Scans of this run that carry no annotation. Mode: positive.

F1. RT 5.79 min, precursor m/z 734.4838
Peak m/z|INTENSITY
74.0971|100
147.1858|11
183.1626|47
185.1594|48
303.3260|5

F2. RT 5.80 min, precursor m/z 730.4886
Peak m/z|INTENSITY
59.0499|8
74.0971|100
147.1857|15
183.1624|97
185.1594|18
292.2281|5

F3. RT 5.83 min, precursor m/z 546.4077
Peak m/z|INTENSITY
57.0707|12
74.0971|100
305.1293|8
361.1931|21
417.2545|9

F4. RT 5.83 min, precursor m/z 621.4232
Peak m/z|INTENSITY
74.0971|100
147.1856|12
183.1625|67
185.1592|17

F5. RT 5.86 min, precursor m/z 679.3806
Peak m/z|INTENSITY
59.0500|21
74.0971|64
87.0443|10
88.9214|6
96.0787|10
132.0553|100
134.0519|20
147.1850|5
174.0606|5
183.1628|23
205.1439|17
215.1377|5
224.7672|6
241.1200|17
252.0372|5
352.1813|8
577.0936|5
665.5554|6

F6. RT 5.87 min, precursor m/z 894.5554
Peak m/z|INTENSITY
74.0971|87
75.9645|5
147.1853|11
183.1624|100
184.1656|6
185.1593|32
294.2226|6
401.2932|13
403.2917|22

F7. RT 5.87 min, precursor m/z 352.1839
Peak m/z|INTENSITY
74.0971|100
96.0787|13
132.0552|44
134.0521|20
217.2531|16
303.3346|6

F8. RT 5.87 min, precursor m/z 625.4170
Peak m/z|INTENSITY
59.0499|19
74.0971|100
75.1004|5
147.1856|7
183.1620|25
185.1591|33
303.3292|7

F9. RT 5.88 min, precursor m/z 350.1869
Peak m/z|INTENSITY
74.0971|100
96.0788|15
132.0552|69
303.3396|7

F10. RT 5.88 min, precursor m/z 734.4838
Peak m/z|INTENSITY
59.0498|6
74.0971|100
147.1855|15
183.1625|47
185.1594|44
303.3397|4

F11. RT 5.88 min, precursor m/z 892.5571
Peak m/z|INTENSITY
74.0971|90
101.0603|8
139.8971|5
147.1855|20
157.8448|5
183.1624|100
185.1601|13
217.7726|20
217.7990|15
241.2130|5
292.2275|8
303.3315|8
401.2928|25
403.2916|14

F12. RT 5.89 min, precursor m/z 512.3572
Peak m/z|INTENSITY
74.0971|100
89.0604|20
133.0859|12
147.1856|6
177.1117|5
183.1627|16
185.1597|5
303.3284|4

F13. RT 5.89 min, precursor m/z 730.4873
Peak m/z|INTENSITY
59.0498|8
74.0971|100
101.0601|9
147.1858|15
183.1624|90
185.1593|17
292.2265|5

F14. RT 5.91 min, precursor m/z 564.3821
Peak m/z|INTENSITY
57.0705|12
74.0971|100
113.0330|4
303.3270|10

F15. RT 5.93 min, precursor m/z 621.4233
Peak m/z|INTENSITY
74.0971|100
147.1858|11
183.1624|45
185.1601|10

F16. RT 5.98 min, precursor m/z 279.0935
Peak m/z|INTENSITY
120.0809|4
201.0467|11
219.0574|34
279.0935|100

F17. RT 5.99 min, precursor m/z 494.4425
Peak m/z|INTENSITY
57.0707|11
74.0971|100
303.3217|7
456.6660|4

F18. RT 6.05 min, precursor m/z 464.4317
Peak m/z|INTENSITY
50.4085|5
56.1326|4
57.0706|11
72.7949|4
74.0971|100
81.2259|5
95.5706|5
217.9353|36

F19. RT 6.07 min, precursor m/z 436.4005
Peak m/z|INTENSITY
57.0706|8
62.9147|6
64.9950|5
65.0292|5
74.0972|100
75.0336|6

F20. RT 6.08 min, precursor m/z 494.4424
Peak m/z|INTENSITY
57.0705|13
74.0971|100
131.1607|4
203.8811|5
224.7487|8
277.9435|4
279.2081|6
327.0800|4
419.7923|4

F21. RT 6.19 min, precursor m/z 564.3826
Peak m/z|INTENSITY
57.0705|10
74.0971|100
303.3011|5
303.3430|12

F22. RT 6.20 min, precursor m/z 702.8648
Peak m/z|INTENSITY
59.0499|10
90.9772|81
129.9874|13
133.0862|5
158.9643|66
226.9519|100
303.3201|11
362.9274|5

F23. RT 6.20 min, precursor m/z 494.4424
Peak m/z|INTENSITY
57.0705|22
74.0971|100
195.8430|5
218.1148|33
303.3212|8
357.6690|6
470.5203|5
492.1555|5

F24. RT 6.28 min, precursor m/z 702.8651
Peak m/z|INTENSITY
59.0498|8
90.9772|82
129.9877|9
158.9643|66
226.9276|6
226.9517|100
303.3347|6
362.9254|5

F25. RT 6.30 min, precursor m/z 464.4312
Peak m/z|INTENSITY
57.0707|12
74.0971|100
82.9947|4
93.9604|5
218.1433|30
303.3211|7
332.1809|5

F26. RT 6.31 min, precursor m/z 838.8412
Peak m/z|INTENSITY
59.0498|9
74.0970|6
78.8759|4
90.9772|48
129.9882|8
158.9642|51
226.9515|100
226.9915|4
265.9634|4
303.3423|5
362.9260|13
430.9135|7

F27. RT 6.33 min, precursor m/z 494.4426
Peak m/z|INTENSITY
57.0706|18
71.0861|7
74.0972|100
149.0565|5
215.1013|5
345.6857|5
345.7388|5
446.2871|6

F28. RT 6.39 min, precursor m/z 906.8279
Peak m/z|INTENSITY
90.9773|38
129.9874|7
158.9641|40
226.9515|100
265.9632|6
294.9395|7
362.9261|21
430.9147|7

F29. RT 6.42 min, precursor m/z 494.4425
Peak m/z|INTENSITY
57.0706|21
71.0862|10
74.0971|100
111.9637|5
224.7517|9
255.9026|5

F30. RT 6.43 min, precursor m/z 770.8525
Peak m/z|INTENSITY
59.0499|10
90.9772|58
129.9881|8
158.9642|57
226.9516|100
303.3206|4
362.9256|9

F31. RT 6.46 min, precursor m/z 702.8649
Peak m/z|INTENSITY
59.0499|5
90.9772|71
129.9873|5
158.9643|59
226.9516|100
303.3388|5
362.9251|6

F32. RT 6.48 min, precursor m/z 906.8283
Peak m/z|INTENSITY
90.9772|43
129.9880|5
158.9639|45
226.9515|100
294.9406|6
303.3283|6
362.9267|19
430.9136|6

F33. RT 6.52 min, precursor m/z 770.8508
Peak m/z|INTENSITY
59.0498|8
90.9772|56
158.9643|57
226.9516|100
265.9613|5
294.9386|6
362.9249|12

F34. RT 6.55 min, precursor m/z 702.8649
Peak m/z|INTENSITY
59.0500|6
90.9772|70
129.9876|4
158.9643|60
226.9516|100
362.9251|5

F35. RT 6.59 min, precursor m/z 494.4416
Peak m/z|INTENSITY
54.9503|6
57.0706|23
71.0859|9
74.0971|100
78.9064|6
101.1375|5
198.1189|5
222.9330|6
222.9541|7
234.9658|6
281.1822|5
303.3230|6

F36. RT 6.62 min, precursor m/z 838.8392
Peak m/z|INTENSITY
59.0499|16
90.9772|44
158.9642|52
218.1477|14
226.9515|100
362.9257|19
430.9138|5

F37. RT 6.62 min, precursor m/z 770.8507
Peak m/z|INTENSITY
59.0499|5
90.9772|62
129.9878|5
158.9643|55
226.9516|100
294.9397|5
303.3492|6
362.9260|11

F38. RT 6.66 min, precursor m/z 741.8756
Peak m/z|INTENSITY
53.0206|6
55.0438|6
58.0902|5
59.0499|19
62.9823|9
90.9772|64
117.0900|6
121.9202|6
129.9879|100
158.9641|45
197.9746|21
226.9516|77
265.9622|76
303.3060|9
303.3434|17
375.1044|7
381.3492|9

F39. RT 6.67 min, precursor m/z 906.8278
Peak m/z|INTENSITY
90.9772|43
158.9643|49
226.9518|100
294.9378|5
362.9268|25
430.9127|8

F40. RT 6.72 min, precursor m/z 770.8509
Peak m/z|INTENSITY
59.0500|8
90.9772|61
158.9643|58
226.9517|100
294.9400|4
303.3270|9
362.9268|10

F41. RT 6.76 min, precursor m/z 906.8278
Peak m/z|INTENSITY
90.9772|38
129.9878|5
158.9642|54
219.8172|5
219.8424|5
226.9517|100
294.9391|5
362.9277|23
430.9130|7

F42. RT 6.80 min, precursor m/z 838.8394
Peak m/z|INTENSITY
90.9772|48
158.9642|47
226.9516|100
294.9385|4
303.3324|6
362.9259|21
430.9135|7

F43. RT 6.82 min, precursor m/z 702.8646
Peak m/z|INTENSITY
90.9772|72
158.9642|59
220.1539|4
226.9516|100
362.9262|5

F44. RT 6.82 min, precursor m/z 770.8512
Peak m/z|INTENSITY
59.0500|8
90.9772|59
158.9642|57
226.9516|100
303.3387|4
362.9258|11

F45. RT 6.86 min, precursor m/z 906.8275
Peak m/z|INTENSITY
90.9771|41
158.9642|51
226.9516|100
294.9391|6
362.9262|20
430.9132|10

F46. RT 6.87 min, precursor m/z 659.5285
Peak m/z|INTENSITY
57.0707|17
74.0971|58
306.1251|19
362.1877|32
418.2514|52
474.3140|100
530.3764|52
586.4393|21

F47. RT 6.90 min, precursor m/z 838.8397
Peak m/z|INTENSITY
90.9772|49
158.9642|53
226.9515|100
294.9395|6
362.9272|19
430.9139|6

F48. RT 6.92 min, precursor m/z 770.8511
Peak m/z|INTENSITY
59.0499|6
90.9772|58
158.9642|48
226.9517|100
362.9262|10

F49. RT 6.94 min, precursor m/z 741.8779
Peak m/z|INTENSITY
57.0341|6
59.0499|17
62.9825|13
90.9772|66
97.1025|5
129.9879|100
158.9642|40
197.9748|23
198.9572|6
226.9515|67
265.9623|71

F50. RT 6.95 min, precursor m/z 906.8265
Peak m/z|INTENSITY
90.9772|39
158.9641|48
226.9515|100
294.9384|5
362.9269|21
430.9124|9

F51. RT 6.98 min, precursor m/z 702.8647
Peak m/z|INTENSITY
90.9772|65
158.9642|66
226.9515|100
303.3203|4
362.9267|5

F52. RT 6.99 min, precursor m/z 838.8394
Peak m/z|INTENSITY
90.9772|50
158.9643|55
226.9516|100
294.9387|6
303.3357|7
362.9274|18
430.9152|6

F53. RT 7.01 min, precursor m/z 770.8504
Peak m/z|INTENSITY
59.0498|6
90.9772|56
158.9642|56
226.9516|100
294.9381|4
362.9260|10

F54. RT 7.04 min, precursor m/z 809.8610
Peak m/z|INTENSITY
59.0498|18
62.9822|7
90.9773|66
97.0098|7
129.9878|100
158.9645|51
197.9749|28
226.9518|80
256.8907|7
265.9626|97
362.9217|8
402.3946|6

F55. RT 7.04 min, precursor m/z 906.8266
Peak m/z|INTENSITY
90.9772|41
158.9642|49
219.2756|7
226.9516|100
294.9398|4
362.9271|24
430.9142|5

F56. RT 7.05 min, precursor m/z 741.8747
Peak m/z|INTENSITY
57.0343|12
59.0499|36
62.9822|16
64.0630|5
81.0368|6
90.9772|79
102.8805|5
117.0912|7
129.9879|100
134.1710|6
158.9641|45
192.9226|5
197.9747|22
218.2130|30
226.9517|83
265.9627|88
303.3341|8

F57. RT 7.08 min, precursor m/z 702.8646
Peak m/z|INTENSITY
90.9772|74
158.9643|60
226.9516|100
362.9265|5

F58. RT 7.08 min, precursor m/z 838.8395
Peak m/z|INTENSITY
90.9772|51
158.9643|54
226.9517|100
294.9385|5
362.9267|18
430.9158|6

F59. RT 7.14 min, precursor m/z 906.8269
Peak m/z|INTENSITY
90.9772|51
158.9642|46
226.9516|100
294.9389|6
362.9261|22
430.9135|9

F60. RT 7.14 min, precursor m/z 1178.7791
Peak m/z|INTENSITY
90.9773|25
158.9644|36
226.9516|100
226.9768|5
265.9613|4
294.9385|5
362.9267|26
430.9134|31
498.9000|7

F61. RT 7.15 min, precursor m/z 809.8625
Peak m/z|INTENSITY
59.0499|19
87.0451|5
90.9772|62
129.9878|82
158.9642|49
197.9743|18
226.9514|70
265.9626|100
303.3114|5
362.9256|7
394.2982|6
401.9351|9

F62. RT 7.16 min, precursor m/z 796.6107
Peak m/z|INTENSITY
57.0706|19
74.0971|100
133.1014|18

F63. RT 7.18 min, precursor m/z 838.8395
Peak m/z|INTENSITY
90.9772|47
158.9642|47
226.9516|100
294.9391|5
362.9264|18
430.9142|5

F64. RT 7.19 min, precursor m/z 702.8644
Peak m/z|INTENSITY
90.9772|68
158.9642|64
226.9516|100
362.9256|5

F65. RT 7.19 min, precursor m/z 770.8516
Peak m/z|INTENSITY
90.9772|59
158.9642|61
226.9516|100
362.9278|9

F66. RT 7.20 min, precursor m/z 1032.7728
Peak m/z|INTENSITY
80.9485|16
90.9772|41
158.9645|47
216.9230|55
224.7388|11
226.9515|100
352.8973|36
359.9580|6
362.9272|11
420.8847|26
428.5045|6
430.9160|8
488.8725|7
739.6674|6

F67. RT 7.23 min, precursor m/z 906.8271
Peak m/z|INTENSITY
90.9772|42
158.9642|46
226.9516|100
294.9392|5
362.9257|20
430.9135|7

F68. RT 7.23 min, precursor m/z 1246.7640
Peak m/z|INTENSITY
90.9773|26
158.9643|32
226.9516|100
294.9388|7
303.3436|5
362.9265|32
430.9153|32
498.9017|12
566.8870|8

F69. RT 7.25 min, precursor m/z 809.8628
Peak m/z|INTENSITY
59.0499|15
61.9202|5
62.9826|10
90.9772|71
129.9877|86
158.9644|61
197.9747|24
198.9562|6
226.9516|86
265.9626|100
294.9373|6
303.3366|22
315.1953|6
325.2779|5

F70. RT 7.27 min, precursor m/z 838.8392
Peak m/z|INTENSITY
90.9772|42
158.9642|50
226.9516|100
294.9403|5
362.9266|16
430.9121|6

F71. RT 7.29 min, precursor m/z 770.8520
Peak m/z|INTENSITY
90.9772|60
158.9642|59
226.9517|100
362.9270|8

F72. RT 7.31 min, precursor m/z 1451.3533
Peak m/z|INTENSITY
158.9641|12
171.0003|2
226.9518|28
285.1964|2
294.9418|2
303.3427|4
331.8817|2
362.9259|9
430.9136|8
498.9039|5
566.8920|3
616.1166|2
720.0290|2
1451.3521|100

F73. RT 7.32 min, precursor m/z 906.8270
Peak m/z|INTENSITY
90.9772|41
158.9642|50
226.9517|100
294.9381|6
303.3384|6
362.9262|22
430.9125|11

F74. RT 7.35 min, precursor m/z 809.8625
Peak m/z|INTENSITY
59.0500|20
62.9826|7
90.9772|65
129.9878|83
155.0758|5
158.9644|43
197.9742|12
226.9518|74
265.9626|100
401.9346|8
409.4697|6
809.8669|14

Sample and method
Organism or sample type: Bacillus subtilis
Treatment: asulam
Study: ChemProp2-Xenobiotic Metabolism
Keywords: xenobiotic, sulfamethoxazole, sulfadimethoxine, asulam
